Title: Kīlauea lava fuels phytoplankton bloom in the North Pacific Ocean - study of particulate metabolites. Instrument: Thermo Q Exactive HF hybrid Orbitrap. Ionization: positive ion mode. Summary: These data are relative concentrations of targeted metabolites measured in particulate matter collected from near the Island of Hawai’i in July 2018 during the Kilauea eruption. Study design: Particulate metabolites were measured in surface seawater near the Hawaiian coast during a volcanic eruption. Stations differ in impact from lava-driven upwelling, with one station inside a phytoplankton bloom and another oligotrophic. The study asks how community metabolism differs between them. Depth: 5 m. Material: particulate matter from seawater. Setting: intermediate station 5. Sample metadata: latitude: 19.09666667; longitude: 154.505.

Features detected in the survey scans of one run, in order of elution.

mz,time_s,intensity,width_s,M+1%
138.1278,420,3.9e4,2,-
209.1536,420,3.4e4,19,-
99.0138,420,3.3e4,3,-
102.0917,421,7.6e4,7,-
338.0905,421,4.3e4,17,-
111.0206,421,5.8e5,4,-
513.3248,421,8.1e4,3,-
316.1578,421,7.1e4,3,-
101.0533,421,3.3e4,4,-
180.5745,421,4.6e4,3,-
214.9861,421,4.1e4,12,-
156.9906,422,2.4e5,2,-
514.3220,422,1.3e5,2,25
274.0896,422,4.8e4,4,-
192.1383,422,7.2e4,5,-
222.6221,422,6.2e4,9,-
180.5746,422,4.9e4,3,-
373.1278,422,3.9e4,18,-
172.9959,422,3.3e4,4,-
199.0295,423,4.6e5,347,-
152.9949,423,3.2e5,470,-
111.0205,424,6.5e5,2,-
166.0645,424,2.8e5,5,-
95.0496,424,3.8e5,13,-
102.0259,424,6.1e4,9,-
261.1097,425,1.0e5,3,-
111.0206,425,5.8e5,9,-
239.1278,425,6.6e4,3,-
146.5186,425,3.9e4,29,-
141.9835,426,6.5e4,14,-
156.9906,426,2.6e5,4,-
246.2428,426,1.2e5,6,-
102.0410,426,8.6e4,28,-
111.5222,426,5.7e4,10,-
456.2746,426,3.3e5,3,33
180.5747,426,3.7e4,2,-
102.3007,426,3.2e4,13,-
124.0413,427,3.1e5,17,-
188.5634,427,2.4e5,6,-
102.0917,427,6.9e4,7,-
111.0235,427,3.3e4,2,-
262.9327,427,3.3e4,75,-
95.0496,427,3.6e5,6,-
156.9906,427,2.4e5,3,-
102.0431,428,3.3e4,5,-
558.3488,428,1.0e5,3,26
214.0687,428,3.8e4,4,-
229.1435,428,5.4e4,3,-
223.0125,429,3.3e4,25,-
102.0271,429,7.9e4,18,-
148.1059,429,6.2e4,3,-
223.1379,429,4.8e4,2,-
99.0140,429,3.7e4,1,-
122.5377,429,3.2e4,24,-
167.9986,429,1.7e5,423,-
95.5460,430,6.2e4,37,-
165.0678,430,2.7e5,219,-
166.0645,431,3.0e5,10,-
141.9835,431,5.9e4,5,-
315.1579,431,4.2e4,3,-
92.5228,432,3.9e4,54,-
312.2169,432,3.9e4,3,-
180.5742,432,3.6e4,4,-
244.0238,432,3.4e4,99,-
103.0376,432,1.1e5,68,-
637.3076,432,6.5e4,2,-
102.0917,433,7.0e4,3,-
111.0206,433,5.8e5,5,-
188.5634,433,1.9e5,3,-
602.3750,434,6.2e4,2,-
143.0037,434,3.7e4,56,-
158.1540,434,1.2e5,40,-
141.9835,434,5.3e4,4,-
135.1169,434,4.3e4,3,-
184.1697,434,3.2e4,2,-
111.0205,434,5.7e5,1,-
158.0029,434,4.4e5,6,-
230.1751,434,2.1e5,2,-
188.5634,434,2.0e5,5,-
169.0754,434,5.3e4,2,-
212.1646,435,2.9e5,3,18
217.1435,435,1.0e5,2,-
337.1434,435,8.0e4,3,-
153.1274,435,6.6e4,5,-
197.0197,435,3.8e4,3,-
189.5887,435,5.0e4,2,-
118.0472,435,3.3e4,7,-
209.0597,435,5.5e4,3,-
113.5177,435,3.8e4,12,-
199.1329,435,3.7e4,3,-
156.9907,436,2.5e5,4,-
166.0645,436,3.3e5,2,-
183.9886,436,6.2e4,44,-
222.6234,436,5.9e4,14,-
287.1407,437,6.7e4,3,-
241.1799,437,3.2e4,10,-
221.0769,437,3.2e4,11,-
181.1223,437,3.3e4,17,-
260.9356,437,3.8e4,68,-
184.0302,438,1.8e5,192,-
198.0172,438,3.5e4,26,-
111.0206,438,5.7e5,5,-
94.5460,438,4.3e5,105,-
122.5567,438,3.2e4,5,-
141.9835,438,5.6e4,4,-
169.0170,438,4.6e4,198,-
150.9959,438,4.2e4,82,-
201.1500,438,3.9e4,22,-
156.9907,439,2.4e5,3,-
102.0917,439,7.1e4,8,-
102.0411,439,7.7e4,4,-
144.9938,439,3.3e4,6,-
197.0202,439,5.8e4,6,-
102.3008,439,3.3e4,3,-
124.0414,440,3.0e5,9,-
193.0627,440,5.0e4,82,-
156.9907,441,2.4e5,3,-
186.0275,441,3.3e4,7,-
303.8838,441,3.3e4,10,-
342.2641,441,2.6e5,2,23
173.9591,441,3.2e4,13,-
180.5745,442,4.3e4,9,-
197.0202,442,5.2e4,17,-
111.5222,443,6.4e4,13,-
191.1067,443,4.2e4,2,-
188.5635,443,1.8e5,2,-
214.9862,443,5.3e4,16,-
102.0916,444,5.8e4,1,-
111.0206,444,5.4e5,2,-
222.6218,444,6.4e4,5,-
115.0590,444,3.4e4,36,-
188.5634,444,2.2e5,1,-
194.0594,444,5.8e4,95,-
216.1959,445,5.5e4,3,-
111.0206,445,5.9e5,1,-
99.0141,445,3.7e4,6,-
156.9907,445,2.6e5,5,-
151.0052,445,3.2e4,7,-
111.0206,446,6.0e5,2,-
102.0917,446,8.5e4,17,-
167.1431,446,4.2e4,3,-
144.9698,446,3.2e4,7,-
104.0307,446,6.0e5,473,-
188.5635,446,2.3e5,5,-
141.9835,446,5.8e4,6,-
340.1579,446,5.4e4,3,-
185.1537,446,5.1e4,3,-
122.5378,446,3.5e4,7,-
180.5745,446,3.7e4,4,-
125.0454,446,3.3e4,10,-
222.6223,447,6.2e4,10,-
181.0478,447,1.3e5,63,-
158.0029,448,4.5e5,95,-
220.0789,448,1.3e5,20,-
172.0378,448,3.4e4,82,-
99.0141,448,3.3e4,5,-
202.2166,448,8.2e4,25,-
360.1840,448,3.8e4,3,-
111.0206,448,5.3e5,3,-
126.0055,448,8.0e4,64,-
183.0339,448,6.4e4,128,-
141.9835,448,5.2e4,4,-
214.0692,448,4.1e4,4,-
181.9883,448,3.6e4,15,-
295.1505,449,9.2e4,26,-
102.0275,449,8.3e4,8,-
198.9652,449,3.2e4,77,-
317.0911,449,3.2e4,11,-
124.0414,449,2.7e5,5,-
155.9936,449,2.3e5,430,-
300.1058,449,4.8e4,20,-
260.1134,450,1.4e5,28,-
98.9951,450,9.2e4,359,-
357.1141,450,3.5e4,3,-
183.0364,450,3.4e4,74,-
149.0234,450,3.2e5,170,8
199.5656,450,7.2e4,18,-
146.5187,450,4.2e4,25,-
102.0426,451,4.7e4,8,-
169.0088,451,7.3e4,35,-
166.0645,451,3.0e5,8,-
111.5222,451,5.9e4,8,-
124.0414,452,2.8e5,5,-
188.5634,452,2.1e5,6,-
176.5537,452,3.8e4,7,-
102.0274,452,7.4e4,6,-
222.6240,452,5.5e4,5,-
101.7688,452,3.5e4,14,-
156.9907,453,2.5e5,7,-
209.0768,453,8.0e4,39,-
286.1569,453,7.9e4,3,-
330.1800,453,6.0e4,2,-
131.0351,453,4.0e4,14,-
110.5206,454,2.0e5,403,-
200.9913,454,5.5e4,27,-
141.9835,454,5.4e4,7,-
102.0411,455,8.9e4,9,-
173.9597,455,3.7e4,10,-
111.0206,455,5.7e5,2,-
180.5746,456,4.5e4,8,-
124.0414,456,2.8e5,3,-
484.2697,456,2.2e5,3,31
111.5219,456,6.0e4,4,-
139.0287,457,3.2e4,9,-
101.9800,458,3.3e4,258,-
188.5635,458,1.9e5,3,-
141.9835,458,5.5e4,2,-
138.9954,459,1.4e5,409,-
222.6241,459,4.8e4,4,-
140.0150,459,9.2e4,339,-
139.0060,459,3.5e4,6,-
102.0274,459,8.4e4,7,-
197.0198,459,4.9e4,2,-
122.5376,459,3.2e4,4,-
166.0645,460,3.0e5,10,-
141.9835,460,5.0e4,4,-
111.5370,460,4.0e4,4,-
247.2462,460,3.4e5,21,-
156.9907,460,2.3e5,5,-
111.5222,460,6.5e4,4,-
198.1853,460,6.0e4,5,-
111.5381,461,5.5e4,25,-
188.5991,461,3.7e4,2,-
125.0454,461,3.6e4,16,-
197.1537,461,1.1e5,4,-
214.1802,461,3.2e4,10,-
101.7688,462,3.6e4,2,-
360.1839,462,4.0e4,4,-
124.0414,462,2.6e5,3,-
364.1552,462,5.7e4,3,-
489.2422,462,3.8e4,2,-
107.0495,462,3.3e4,47,-
111.0206,463,5.8e5,7,-
342.1735,463,3.8e5,3,15
421.1471,463,4.0e4,2,-
155.9873,463,4.9e4,53,-
111.0206,463,5.5e5,2,-
197.0202,463,5.1e4,7,-
188.5634,464,2.1e5,6,-
156.9907,464,2.1e5,2,-
102.0409,464,8.4e4,19,-
102.0274,464,7.5e4,5,-
124.0447,464,7.0e4,1,-
102.0426,464,5.0e4,14,-
144.9938,464,3.6e4,14,-
122.5373,464,3.2e4,8,-
183.9884,464,4.7e4,6,-
176.5538,465,3.6e4,9,-
279.0304,465,3.4e4,20,-
208.5751,466,7.1e5,8,16
180.0729,466,4.1e5,6,12
196.0480,466,3.8e5,8,-
319.0537,466,2.8e5,10,15
370.0665,466,1.7e5,5,-
380.0952,466,8.5e4,7,-
102.0917,466,7.0e4,6,-
181.0717,466,5.4e4,8,-
236.0716,466,3.5e4,15,-
200.5863,466,3.3e4,8,-
189.0597,466,1.2e5,8,-
274.0897,466,9.9e4,3,42
293.9994,466,6.8e4,5,-
372.0634,466,5.7e4,7,-
317.0910,466,5.1e4,4,-
209.5730,466,4.5e4,6,-
262.0496,466,8.4e4,7,-
180.5747,467,6.3e4,3,-
354.0888,467,4.0e4,10,-
124.0414,467,2.5e5,4,-
116.1437,467,5.2e4,84,-
95.0444,467,5.2e5,232,-
90.0089,467,3.4e4,21,-
276.0148,468,6.1e4,9,-
290.2690,468,5.1e4,10,-
151.0052,468,3.7e4,51,-
166.0645,468,2.9e5,13,-
199.5656,468,3.4e4,14,-
111.5222,469,6.0e4,4,-
183.9883,469,4.9e4,3,-
122.5382,469,3.9e4,7,-
155.9907,470,1.3e5,391,-
309.1309,470,9.0e4,3,-
357.1685,470,5.6e4,3,-
304.1755,470,4.8e4,3,-
99.0141,470,4.6e4,17,-
111.0206,470,5.8e5,2,-
304.6904,470,4.1e4,13,-
169.0088,471,6.7e4,157,-
180.5747,471,4.2e4,5,-
190.8482,471,3.2e4,6,-
99.0140,472,4.1e4,6,-
122.5566,472,3.9e4,20,-
124.0413,472,2.5e5,17,-
222.6229,472,6.3e4,5,-
221.1536,472,3.5e4,23,-
90.5075,472,3.4e4,44,-
225.0546,473,3.7e4,3,-
111.0235,473,3.4e4,2,-
125.0454,473,4.2e4,7,-
173.9596,474,3.3e4,30,-
265.1040,474,6.9e4,3,-
214.9832,474,3.4e4,48,-
180.5742,475,4.2e4,2,-
262.2377,475,9.1e4,12,-
183.9885,475,5.1e4,13,-
150.0267,475,3.3e4,5,-
272.1857,476,3.8e5,3,16
300.2170,476,1.6e5,3,21
195.1381,476,1.1e5,3,-
244.2272,476,8.2e4,17,-
208.5965,476,7.6e4,2,-
277.1409,476,6.6e4,3,-
122.5378,476,3.5e4,9,-
144.9697,476,3.5e4,3,-
111.0206,476,5.4e5,5,-
102.0917,476,7.4e4,6,-
200.9913,476,5.5e4,9,-
200.0328,476,4.2e4,17,-
151.1482,476,4.2e4,4,-
222.6225,477,6.1e4,8,-
180.5747,477,3.9e4,7,-
353.1571,477,5.3e4,2,-
99.0140,477,3.4e4,4,-
143.5621,477,3.2e4,18,-
165.0640,477,3.2e4,18,-
348.2017,478,3.9e4,3,-
107.0859,478,3.3e4,6,-
109.5220,478,2.3e5,240,-
266.1727,478,1.4e5,3,-
198.1853,478,1.3e5,3,-
289.2486,478,1.2e5,3,-
152.1434,478,4.9e4,2,-
163.1481,478,3.9e4,3,-
209.1537,478,3.8e4,5,-
180.1747,478,8.7e4,2,-
94.5441,478,5.8e4,9,-
181.1587,478,3.2e4,6,-
101.7688,479,3.9e4,18,-
102.3007,479,3.8e4,5,-
156.9906,479,2.4e5,4,-
358.1748,479,1.2e5,2,29
236.0855,479,6.9e4,2,-
222.6238,479,6.5e4,3,-
312.1692,479,4.3e4,2,-
139.0065,479,3.4e4,8,-
90.0089,479,3.5e4,5,-
243.1592,480,5.2e4,2,-
231.1591,480,1.4e5,3,-
351.1592,480,6.5e4,3,-
167.1430,480,3.8e4,3,-
176.0832,480,3.7e4,2,-
188.5634,480,1.9e5,2,-
122.5384,480,3.8e4,8,-
144.9692,480,3.5e4,24,-
111.0205,480,5.1e5,2,-
196.5965,480,3.9e4,3,-
166.0645,481,2.7e5,146,-
95.0496,481,2.6e5,8,-
102.0916,481,6.1e4,1,-
195.0200,481,3.5e4,22,-
209.0767,483,8.4e4,5,-
200.9912,483,4.7e4,17,-
146.5187,484,4.9e4,5,-
215.1642,484,4.4e4,3,-
193.1020,484,4.0e4,3,-
195.1017,484,4.7e4,24,-
122.5567,484,3.6e4,4,-
274.0896,484,3.2e4,8,-
125.0454,485,4.3e4,18,-
90.0089,485,3.6e4,8,-
101.7687,485,3.6e4,3,-
207.0176,485,3.2e4,18,-
156.9907,485,2.3e5,6,-
99.0140,485,3.4e4,4,-
111.0206,486,5.9e5,1,-
183.9885,486,4.8e4,6,-
430.2833,486,4.8e4,4,-
288.9389,486,5.6e4,132,-
156.9906,486,2.3e5,2,-
197.0202,487,5.6e4,26,-
331.1903,487,4.4e4,3,-
90.5074,487,3.5e4,9,-
131.5336,487,3.2e5,128,-
141.0139,488,8.9e4,329,-
111.5222,488,6.3e4,24,-
102.0410,488,9.0e4,8,-
251.2006,488,3.4e4,9,-
156.9907,489,2.3e5,6,-
122.5565,489,4.3e4,7,-
144.9941,489,4.1e4,6,-
139.0290,489,3.7e4,13,-
214.1099,489,3.3e4,4,-
141.9835,489,5.8e4,51,-
99.0141,490,4.6e4,12,-
113.5176,491,3.5e4,5,-
163.0013,491,3.3e4,33,-
168.5631,491,3.2e4,2,-
111.0206,492,6.0e5,7,-
199.1693,492,6.4e4,3,-
181.1587,492,5.9e4,3,-
